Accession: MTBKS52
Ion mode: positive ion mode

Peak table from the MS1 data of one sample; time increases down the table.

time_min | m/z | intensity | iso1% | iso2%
17.77 | 536.512 | 5.6e1 | - | -
17.77 | 510.494 | 5.4e1 | - | -
17.77 | 577.549 | 5.0e1 | - | -
17.77 | 619.606 | 4.3e1 | - | -
17.77 | 582.598 | 8.3e1 | - | -
17.77 | 607.600 | 6.4e1 | - | -
17.77 | 617.575 | 4.4e1 | - | -
17.79 | 527.857 | 8.2e1 | - | -
17.79 | 105.955 | 4.6e1 | - | -
17.79 | 525.507 | 3.3e1 | - | -
17.80 | 682.635 | 3.8e1 | - | -
17.81 | 450.806 | 9.1e1 | - | -
17.81 | 443.804 | 4.8e1 | - | -
17.82 | 102.507 | 6.4e1 | - | -
17.82 | 287.875 | 4.7e1 | - | -
17.83 | 313.278 | 6.9e1 | - | -
17.83 | 243.888 | 6.1e1 | - | -
17.83 | 358.817 | 3.7e1 | - | -
17.83 | 110.520 | 2.7e1 | - | -
17.84 | 213.893 | 5.3e1 | - | -
17.84 | 163.994 | 3.0e1 | - | -
17.84 | 155.975 | 2.5e1 | - | -
17.85 | 126.967 | 6.1e1 | - | -
17.85 | 140.961 | 4.8e1 | - | -
17.85 | 404.798 | 3.0e1 | - | -
17.87 | 262.870 | 4.1e1 | - | -
17.87 | 108.961 | 2.1e1 | - | -
17.88 | 282.912 | 5.1e1 | - | -
17.88 | 213.888 | 5.1e1 | - | -
17.88 | 274.859 | 3.9e1 | - | -
17.88 | 239.891 | 3.1e1 | - | -
17.88 | 133.928 | 6.7e1 | - | -
17.88 | 293.862 | 5.3e1 | - | -
17.88 | 114.971 | 5.0e1 | - | -
17.88 | 254.914 | 3.0e1 | - | -
17.89 | 201.979 | 8.0e1 | - | -
17.89 | 203.975 | 3.6e1 | - | -
17.89 | 175.950 | 3.6e1 | - | -
17.90 | 320.880 | 6.3e1 | - | -
17.91 | 259.886 | 5.3e1 | - | -
17.91 | 183.971 | 2.8e1 | - | -
17.92 | 112.958 | 7.5e1 | - | -
17.92 | 408.786 | 7.2e1 | - | -
17.92 | 171.994 | 6.3e1 | - | -
17.92 | 263.863 | 4.4e1 | - | -
17.92 | 271.893 | 3.2e1 | - | -
17.92 | 301.882 | 3.1e1 | - | -
17.92 | 512.817 | 3.1e1 | - | -
17.92 | 155.982 | 2.8e1 | - | -
17.93 | 303.884 | 9.3e1 | - | -
17.93 | 169.979 | 7.2e1 | - | -
17.93 | 147.971 | 6.8e1 | - | -
17.93 | 287.893 | 6.6e1 | - | -
17.93 | 156.970 | 5.8e1 | - | -
17.94 | 139.971 | 8.2e1 | - | -
17.94 | 147.968 | 7.5e1 | - | -
17.94 | 149.956 | 6.9e1 | - | -
17.94 | 145.931 | 4.3e1 | - | -
17.94 | 144.986 | 4.7e1 | - | -
17.95 | 455.767 | 3.7e1 | - | -
17.95 | 146.977 | 3.4e1 | - | -
17.95 | 309.844 | 3.2e1 | - | -
17.95 | 153.950 | 2.1e1 | - | -
17.95 | 148.475 | 1.9e1 | - | -
17.96 | 185.964 | 4.9e1 | - | -
17.96 | 291.866 | 1.9e1 | - | -
17.97 | 110.520 | 3.3e1 | - | -
17.98 | 385.825 | 7.5e1 | - | -
17.98 | 114.967 | 7.5e1 | - | -
17.98 | 336.858 | 2.1e1 | - | -
17.99 | 139.967 | 5.9e1 | - | -
17.99 | 223.912 | 3.4e1 | - | -
17.99 | 249.386 | 2.7e1 | - | -
18.00 | 165.447 | 5.3e1 | - | -
18.00 | 112.957 | 4.7e1 | - | -
18.01 | 310.853 | 5.3e1 | - | -
18.01 | 305.870 | 4.9e1 | - | -
18.01 | 386.835 | 4.5e1 | - | -
18.01 | 133.973 | 2.6e1 | - | -
18.02 | 453.764 | 2.2e1 | - | -
18.03 | 165.450 | 4.4e1 | - | -
18.03 | 169.981 | 3.8e1 | - | -
18.03 | 131.970 | 2.8e1 | - | -
18.04 | 185.961 | 3.8e1 | - | -
18.04 | 350.870 | 2.7e1 | - | -
18.05 | 142.966 | 7.4e1 | - | -
18.05 | 125.470 | 2.4e1 | - | -
18.05 | 115.969 | 4.5e1 | - | -
18.05 | 134.477 | 1.9e1 | - | -
18.06 | 408.777 | 2.0e1 | - | -
18.07 | 334.875 | 7.5e1 | - | -
18.07 | 117.939 | 2.4e1 | - | -
18.08 | 145.930 | 3.3e1 | - | -
18.08 | 210.930 | 3.1e1 | - | -
18.08 | 309.842 | 2.3e1 | - | -
18.10 | 414.748 | 6.3e1 | - | -
18.10 | 263.866 | 3.6e1 | - | -
18.10 | 276.896 | 2.1e1 | - | -
18.10 | 275.898 | 3.3e1 | - | -
18.11 | 287.893 | 6.3e1 | - | -
18.11 | 293.846 | 5.0e1 | - | -
18.12 | 410.779 | 3.1e1 | - | -
18.13 | 303.882 | 3.7e1 | - | -
18.13 | 156.966 | 2.7e1 | - | -
18.14 | 142.963 | 5.9e1 | - | -
18.15 | 363.790 | 3.2e1 | - | -
18.16 | 246.865 | 9.4e1 | - | -
18.16 | 169.979 | 2.1e1 | - | -
18.16 | 100.507 | 2.1e1 | - | -
18.16 | 111.972 | 7.3e1 | - | -
18.16 | 293.851 | 5.1e1 | - | -
18.16 | 310.853 | 4.5e1 | - | -
18.17 | 117.933 | 2.8e1 | - | -
18.19 | 154.987 | 6.1e1 | - | -
18.20 | 408.796 | 2.9e1 | - | -
18.22 | 263.864 | 3.0e1 | - | -
18.22 | 334.868 | 2.6e1 | - | -
18.22 | 117.937 | 2.3e1 | - | -
18.23 | 126.967 | 2.3e1 | - | -
18.26 | 139.965 | 4.7e1 | - | -
18.26 | 414.743 | 3.9e1 | - | -
18.27 | 263.872 | 2.7e1 | - | -
18.27 | 111.969 | 4.5e1 | - | -
18.30 | 246.869 | 4.8e1 | - | -
18.32 | 293.847 | 2.6e1 | - | -
18.33 | 246.865 | 5.0e1 | - | -
18.36 | 338.844 | 3.8e1 | - | -
18.38 | 193.924 | 4.7e1 | - | -
18.38 | 139.965 | 4.1e1 | - | -
18.39 | 246.862 | 3.5e1 | - | -
18.40 | 258.890 | 7.1e1 | - | -
18.40 | 128.952 | 6.6e1 | - | -
18.41 | 118.941 | 2.3e1 | - | -
18.41 | 408.791 | 2.0e1 | - | -
18.42 | 182.982 | 4.6e1 | - | -
18.42 | 143.962 | 4.2e1 | - | -
18.44 | 241.890 | 2.0e1 | - | -
18.45 | 114.967 | 2.8e1 | - | -
18.50 | 118.945 | 3.7e1 | - | -
18.51 | 182.975 | 3.1e1 | - | -
18.51 | 263.867 | 1.9e1 | - | -
18.52 | 114.969 | 2.7e1 | - | -
18.53 | 414.759 | 2.3e1 | - | -
18.54 | 338.856 | 2.9e1 | - | -
18.55 | 143.959 | 4.1e1 | - | -
18.57 | 130.968 | 5.9e1 | - | -
18.57 | 414.746 | 2.6e1 | - | -
18.59 | 182.979 | 3.2e1 | - | -
18.59 | 193.921 | 2.6e1 | - | -
18.59 | 146.940 | 2.2e1 | - | -
18.60 | 143.962 | 3.6e1 | - | -
18.66 | 135.945 | 2.9e1 | - | -
18.70 | 142.965 | 3.0e1 | - | -
18.72 | 186.956 | 3.5e1 | - | -
18.73 | 143.958 | 4.5e1 | - | -
18.76 | 145.931 | 4.1e1 | - | -
18.79 | 118.944 | 4.8e1 | - | -
18.82 | 142.960 | 2.9e1 | - | -
18.82 | 258.890 | 2.6e1 | - | -
18.82 | 146.943 | 2.2e1 | - | -
18.85 | 135.947 | 3.3e1 | - | -
18.87 | 139.962 | 2.2e1 | - | -
18.88 | 107.952 | 2.1e1 | - | -
18.89 | 143.963 | 4.9e1 | - | -
18.93 | 139.964 | 2.5e1 | - | -
18.94 | 142.961 | 2.4e1 | - | -
19.03 | 143.960 | 4.3e1 | - | -
19.05 | 128.950 | 5.5e1 | - | -
19.05 | 241.883 | 2.1e1 | - | -
19.14 | 163.943 | 1.9e1 | - | -
19.20 | 146.941 | 2.0e1 | - | -
19.22 | 135.946 | 3.9e1 | - | -
19.23 | 158.962 | 8.8e1 | - | -
19.23 | 117.937 | 4.2e1 | - | -
19.27 | 186.959 | 3.6e1 | - | -
19.29 | 117.936 | 4.4e1 | - | -
19.33 | 158.965 | 7.4e1 | - | -
19.36 | 258.889 | 2.0e1 | - | -
19.38 | 107.954 | 1.9e1 | - | -
19.39 | 186.958 | 3.7e1 | - | -
